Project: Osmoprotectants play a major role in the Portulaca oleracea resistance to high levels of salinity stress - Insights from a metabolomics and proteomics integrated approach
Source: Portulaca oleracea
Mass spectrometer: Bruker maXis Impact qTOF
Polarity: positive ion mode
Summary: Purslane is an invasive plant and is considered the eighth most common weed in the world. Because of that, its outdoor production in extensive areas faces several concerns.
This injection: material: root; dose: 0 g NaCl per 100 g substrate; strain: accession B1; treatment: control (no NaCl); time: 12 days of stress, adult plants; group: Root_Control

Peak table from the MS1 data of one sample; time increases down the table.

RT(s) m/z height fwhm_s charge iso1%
142 286.1 1.9e3 11 - -
143 441.3 2.5e3 12 1 36
143 457.3 2.3e3 15 - -
143 307.2 2.3e3 2 - -
143 331.3 1.5e3 5 - -
143 362.9 1.5e3 12 - -
143 424.4 8.2e2 15 - -
143 736.5 1.2e3 5 - -
143 372.9 8.7e2 19 - -
143 430.9 8.3e2 9 - -
144 371.3 2.4e3 3 1 35
144 715.4 1.0e3 7 - -
144 295.3 9.9e2 2 - -
144 573.5 1.2e3 9 - -
144 458.3 8.4e2 16 - -
144 312.3 8.1e2 4 - -
145 693.4 1.4e3 7 1 65
145 671.5 1.3e3 7 1 56
145 307.2 2.6e3 3 - -
145 295.3 1.0e3 3 - -
146 689.5 2.1e3 7 - -
146 301.1 1.8e3 5 - -
146 331.9 1.1e3 10 - -
146 778.5 2.1e3 9 1 65
146 293.2 1.9e3 13 - -
146 741.4 1.7e3 6 1 55
146 587.4 1.5e3 100 - -
146 780.6 1.2e3 8 - -
146 778.2 9.2e2 5 - -
146 455.3 8.8e2 14 - -
146 664.5 8.6e2 21 - -
146 354.3 8.2e2 17 - -
147 308.2 9.4e2 5 - -
147 697.5 2.5e3 7 1 58
147 599.5 1.8e3 5 1 53
147 436.3 8.5e2 21 - -
148 1223.0 9.6e2 5 - -
148 371.3 2.2e3 5 - -
148 433.3 9.1e2 5 - -
149 307.2 2.4e3 4 - -
149 295.3 9.2e2 6 - -
150 812.6 1.0e3 6 - -
150 983.7 9.1e2 8 - -
150 489.8 1.3e3 5 - -
150 483.4 1.0e3 8 - -
150 453.3 8.4e2 8 - -
151 467.4 2.0e3 6 - -
151 362.9 1.2e3 8 - -
151 372.3 1.0e3 10 - -
151 838.6 9.1e2 31 - -
151 295.3 9.0e2 5 - -
152 415.4 1.9e3 5 1 40
152 310.9 1.4e3 19 - -
152 473.8 1.2e3 31 - -
152 366.4 8.2e2 5 - -
152 468.4 1.5e3 15 - -
152 299.9 1.0e3 8 - -
152 867.6 9.0e2 7 - -
153 716.6 1.7e3 5 - -
153 449.3 1.2e3 6 - -
153 960.0 8.9e2 12 - -
153 327.2 1.8e3 9 - -
153 728.5 9.2e2 3 - -
153 810.6 8.2e2 7 - -
154 465.3 1.5e3 7 - -
154 361.3 8.5e2 3 - -
154 323.1 2.5e3 6 - -
154 286.1 1.8e3 18 - -
155 307.2 2.2e3 4 - -
155 509.8 1.1e3 10 - -
155 984.2 1.0e3 3 - -
155 760.5 9.2e2 6 - -
155 297.3 9.0e2 7 - -
155 932.6 2.5e3 7 1 54
155 754.5 1.1e3 8 - -
155 378.9 8.2e2 11 - -
156 371.3 2.2e3 4 - -
156 437.4 1.1e3 4 - -
157 327.2 2.0e3 6 - -
157 979.6 8.8e2 6 - -
157 925.7 8.8e2 6 - -
158 665.4 9.4e2 7 - -
158 759.2 9.3e2 6 - -
159 397.4 1.2e3 2 - -
159 681.5 8.4e2 3 - -
159 810.6 8.2e2 7 - -
159 340.3 1.0e3 7 - -
159 616.4 8.3e2 5 - -
160 1147.8 1.4e3 6 - -
160 738.5 1.3e3 2 - -
160 295.3 1.1e3 9 - -
160 768.6 8.9e2 7 - -
160 1522.0 1.0e3 9 - -
161 987.7 1.1e3 6 - -
161 1159.8 2.5e3 6 1 73
161 1171.8 1.7e3 6 1 73
161 285.3 1.3e3 4 - -
161 489.8 8.6e2 8 - -
162 653.4 1.1e3 7 - -
162 353.3 1.0e3 7 - -
162 429.4 2.3e3 7 1 41
162 1147.8 1.4e3 6 - -
162 773.5 1.2e3 6 - -
162 733.4 8.7e2 8 - -
163 723.5 1.4e3 8 - -
163 674.5 1.6e3 10 - -
163 711.4 9.9e2 7 - -
163 582.5 9.5e2 6 - -
163 700.8 8.8e2 18 - -
163 359.3 8.6e2 7 - -
164 301.1 1.3e3 3 - -
164 740.5 1.2e3 6 - -
164 1042.7 1.0e3 3 - -
164 1148.8 9.8e2 6 - -
164 366.4 9.4e2 5 - -
164 436.3 8.5e2 21 - -
164 307.2 2.0e3 6 - -
164 1522.0 8.2e2 3 - -
165 522.6 1.6e3 9 - -
165 595.4 1.5e3 8 1 43
165 718.5 1.2e3 13 - -
165 415.3 9.5e2 2 - -
165 399.4 1.5e3 2 - -
165 590.4 1.4e3 7 - -
165 611.4 1.3e3 7 - -
165 437.4 1.0e3 8 - -
165 339.3 9.8e2 12 - -
166 362.9 2.0e3 4 - -
166 471.8 1.1e3 26 - -
166 430.9 8.4e2 4 - -
166 465.3 1.6e3 7 1 46
166 551.5 1.4e3 9 - -
166 1215.7 1.3e3 9 1 107
166 803.5 8.3e2 6 - -
167 371.3 2.5e3 3 - -
167 323.1 2.5e3 4 - -
167 578.4 1.2e3 10 - -
167 301.1 1.5e3 2 - -
167 583.4 1.5e3 8 - -
167 1196.8 1.4e3 7 1 69
167 449.3 1.2e3 7 - -
167 444.4 1.2e3 9 - -
167 817.5 9.7e2 4 - -
168 294.9 2.4e3 4 - -
168 802.5 1.2e3 11 - -
168 758.9 1.0e3 9 - -
168 742.5 8.6e2 7 - -
168 923.0 1.7e3 33 - -
168 627.4 1.5e3 5 - -
168 409.4 1.3e3 3 - -
169 327.2 1.7e3 12 - -
169 611.4 1.6e3 7 - -
169 523.8 1.0e3 2 - -
169 486.3 9.6e2 21 - -
169 430.9 8.8e2 4 - -
169 954.7 8.6e2 6 - -
170 354.3 8.6e2 15 - -
170 704.5 1.2e3 10 - -
170 797.6 1.0e3 16 - -
170 436.3 9.1e2 8 - -
171 294.9 2.5e3 4 1 29
171 362.9 1.1e3 4 - -
171 406.3 1.0e3 12 - -
171 700.5 1.0e3 11 - -
171 371.3 2.1e3 4 - -
171 719.9 8.4e2 6 - -
171 721.4 8.3e2 12 - -
172 546.5 1.7e3 7 - -
172 577.4 1.5e3 10 - -
172 286.1 1.3e3 9 - -
172 438.4 1.0e3 9 - -
172 430.9 9.3e2 5 - -
172 838.6 8.6e2 11 - -
172 730.5 8.2e2 10 - -
172 1145.8 1.1e3 7 1 81
173 596.5 1.5e3 8 - -
173 801.5 1.4e3 8 - -
173 362.9 1.2e3 4 - -
173 839.1 9.0e2 11 - -
173 558.5 1.0e3 11 - -
173 662.1 8.2e2 3 - -
174 410.4 1.7e3 8 - -
174 1522.0 1.1e3 16 - -
174 489.8 1.1e3 6 - -
174 371.3 2.3e3 4 - -
174 306.1 1.3e3 50 - -
174 735.4 1.2e3 7 1 46
175 415.3 1.9e3 2 - -
175 327.2 1.7e3 4 - -
175 1191.8 1.0e3 7 - -
175 781.1 8.8e2 6 - -
175 509.8 8.6e2 4 - -
175 896.6 8.2e2 11 - -
175 1007.6 8.1e2 5 - -
175 489.3 1.0e3 4 - -
175 295.3 1.0e3 5 - -
175 549.4 8.3e2 4 - -
175 925.7 8.2e2 8 - -
176 667.4 2.2e3 8 1 58
176 989.7 1.5e3 9 1 61
176 307.2 2.5e3 7 - -
176 301.1 1.5e3 5 - -
176 1192.8 1.0e3 5 - -
177 413.3 2.2e3 8 1 36
177 955.6 1.8e3 7 1 61
177 362.9 1.1e3 3 - -
177 559.5 8.6e2 4 - -
177 867.6 8.5e2 9 - -
177 719.4 8.2e2 7 - -
177 739.5 8.4e2 4 - -
177 681.5 8.1e2 4 - -
178 294.9 2.4e3 2 - -
178 416.4 2.0e3 7 - -
178 431.4 1.7e3 4 - -
178 1045.8 1.4e3 6 1 56
178 463.3 1.2e3 4 - -
178 353.3 1.1e3 35 - -
178 1015.8 9.1e2 7 - -
179 323.1 2.5e3 9 - -
179 362.9 1.1e3 3 - -
179 451.4 8.4e2 3 - -
179 486.3 1.9e3 6 - -
179 859.6 8.6e2 5 - -
180 613.4 1.6e3 7 - -
180 354.3 8.6e2 13 - -
180 371.3 2.4e3 8 - -
180 327.2 2.1e3 5 - -
180 592.5 1.5e3 7 1 40
181 662.1 1.1e3 3 - -
181 487.3 9.8e2 7 - -
181 437.3 1.2e3 6 - -
181 704.5 1.0e3 8 - -
181 359.3 9.7e2 8 - -
181 430.9 8.1e2 5 - -
182 597.4 2.5e3 7 1 60
182 323.1 2.2e3 4 - -
182 344.2 1.4e3 135 - -
182 816.9 9.0e2 3 - -
182 407.3 1.6e3 8 - -
182 362.9 1.4e3 2 - -
183 307.2 2.1e3 5 - -
183 965.6 1.6e3 17 - -
183 467.3 9.8e2 14 - -
183 440.9 8.2e2 19 - -
183 329.2 2.4e3 65 - -
183 331.9 1.2e3 8 - -
183 809.6 8.7e2 36 - -
184 286.1 1.5e3 4 - -
184 301.1 2.0e3 5 - -
185 327.2 2.1e3 6 - -
185 523.9 1.0e3 27 - -
185 372.9 9.3e2 11 - -
186 310.9 1.7e3 35 - -
186 438.4 1.3e3 11 - -
186 778.5 1.5e3 9 1 56
186 286.1 1.2e3 2 - -
186 681.5 9.8e2 33 - -
187 436.3 9.8e2 19 - -
187 549.4 9.5e2 8 - -
187 781.1 8.5e2 25 - -
187 315.2 1.1e3 91 - -
187 295.9 1.0e3 26 - -
187 506.8 9.7e2 5 - -
188 307.2 2.5e3 5 - -
188 490.9 1.0e3 30 - -
188 286.1 1.4e3 6 - -
188 492.8 1.1e3 18 - -
188 430.9 9.0e2 4 - -
189 323.1 2.4e3 5 - -
189 805.6 1.2e3 12 - -
189 816.9 1.0e3 9 - -
189 362.9 1.4e3 10 - -
189 961.7 1.2e3 7 - -
189 693.5 9.6e2 9 - -
189 360.3 9.6e2 4 - -
190 1042.2 8.5e2 8 - -
190 697.5 8.1e2 6 - -
190 345.1 1.4e3 47 - -
190 430.9 8.3e2 4 - -
190 925.7 8.3e2 18 - -
190 577.5 8.3e2 9 - -
191 804.6 2.4e3 10 - -
191 720.2 9.8e2 8 - -
191 373.9 9.0e2 5 - -
191 285.0 2.1e3 42 - -
191 372.3 9.4e2 48 - -
192 329.2 2.5e3 53 - -
192 371.3 2.1e3 2 - -
192 855.6 8.4e2 3 - -
192 692.5 1.9e3 9 - -
192 327.2 1.6e3 9 - -
192 966.6 1.2e3 6 - -
192 770.6 9.7e2 3 - -
193 960.7 1.5e3 19 - -
193 775.5 1.3e3 9 1 78
193 744.6 2.3e3 9 1 48
193 483.3 1.1e3 10 - -
193 295.3 1.1e3 5 - -
193 867.6 9.6e2 11 - -
194 307.2 2.1e3 10 - -
194 664.5 9.7e2 3 - -
194 371.3 2.5e3 5 - -
194 301.1 2.0e3 7 - -
194 451.4 1.2e3 12 - -
194 798.6 1.0e3 7 - -
194 663.5 9.4e2 22 - -
194 372.9 8.9e2 9 - -
194 810.6 8.5e2 9 - -
194 466.4 8.2e2 7 - -
195 362.9 1.4e3 4 - -
195 428.4 8.7e2 6 - -
195 467.3 9.5e2 9 - -
196 430.4 1.6e3 9 - -
196 468.4 8.6e2 2 - -
196 461.4 1.3e3 25 - -
196 910.6 1.0e3 8 - -
196 700.8 1.0e3 15 - -
197 481.4 8.8e2 7 - -
197 397.3 8.6e2 5 - -
197 452.4 8.3e2 10 - -
197 443.4 1.2e3 9 - -
197 509.8 1.1e3 37 - -
197 430.9 9.6e2 2 - -
197 453.4 9.4e2 2 - -
198 286.1 9.5e2 6 - -
198 509.5 8.9e2 12 - -
198 465.4 2.1e3 7 - -
198 301.1 1.9e3 4 - -
199 817.5 2.1e3 3 - -
199 915.6 1.5e3 8 1 72
199 359.3 8.2e2 7 - -
199 954.7 9.8e2 13 - -
199 489.8 8.2e2 7 - -
200 604.8 9.2e2 8 - -
200 327.2 1.8e3 6 - -
201 362.9 1.2e3 12 - -
201 524.9 8.8e2 3 - -
202 307.2 2.1e3 5 - -
202 479.4 9.4e2 3 - -
202 295.3 9.0e2 3 - -
202 1041.7 8.4e2 5 - -
203 299.9 1.1e3 49 - -
204 286.1 1.3e3 8 - -
204 378.9 1.1e3 13 - -
204 751.5 1.3e3 14 - -
204 732.6 8.4e2 10 - -
205 425.4 1.5e3 7 - -
205 438.4 1.1e3 11 - -
205 723.5 8.6e2 6 - -
205 330.2 8.2e2 4 - -
205 941.6 2.3e3 9 - -
205 623.1 8.7e2 5 - -
206 371.3 2.5e3 3 - -
206 760.4 1.0e3 3 - -
206 463.4 1.0e3 7 - -
206 868.1 9.8e2 8 - -
206 354.3 9.2e2 12 - -
206 307.2 2.5e3 18 - -
206 301.1 1.7e3 10 - -
206 936.7 1.6e3 8 - -
206 479.4 1.5e3 4 - -
206 297.2 9.6e2 6 - -
206 496.4 8.5e2 9 - -
207 942.6 1.4e3 9 - -
207 415.3 9.2e2 8 - -
207 661.8 8.4e2 5 - -
207 1012.7 8.4e2 14 - -
207 425.4 1.6e3 4 - -
207 836.3 8.8e2 5 - -
208 797.5 1.0e3 13 - -
208 770.6 9.8e2 8 - -
208 777.9 9.2e2 4 - -
208 449.4 1.7e3 4 - -
208 550.6 1.3e3 14 1 48
208 409.4 1.0e3 5 - -
208 838.6 8.4e2 12 - -
209 371.3 2.5e3 4 - -
209 430.9 1.1e3 11 - -
209 406.3 9.4e2 35 - -
209 882.7 9.1e2 10 - -
209 654.3 8.6e2 4 - -
209 1013.2 8.2e2 8 - -
209 860.7 9.7e2 6 - -
209 839.1 8.6e2 21 - -
210 738.5 2.0e3 9 - -
210 295.9 1.2e3 4 - -
210 495.8 1.2e3 14 - -
210 372.9 8.9e2 4 - -
210 308.2 8.2e2 8 - -
211 327.2 1.6e3 5 - -
211 984.2 8.3e2 13 - -
211 443.4 1.5e3 8 - -
211 760.5 1.2e3 8 - -
211 739.5 1.0e3 15 - -
211 700.8 9.9e2 6 - -
211 1223.0 8.5e2 9 - -
212 635.5 1.0e3 4 - -
212 896.6 8.9e2 40 - -
212 481.4 1.5e3 10 - -
212 848.5 1.3e3 13 1 77
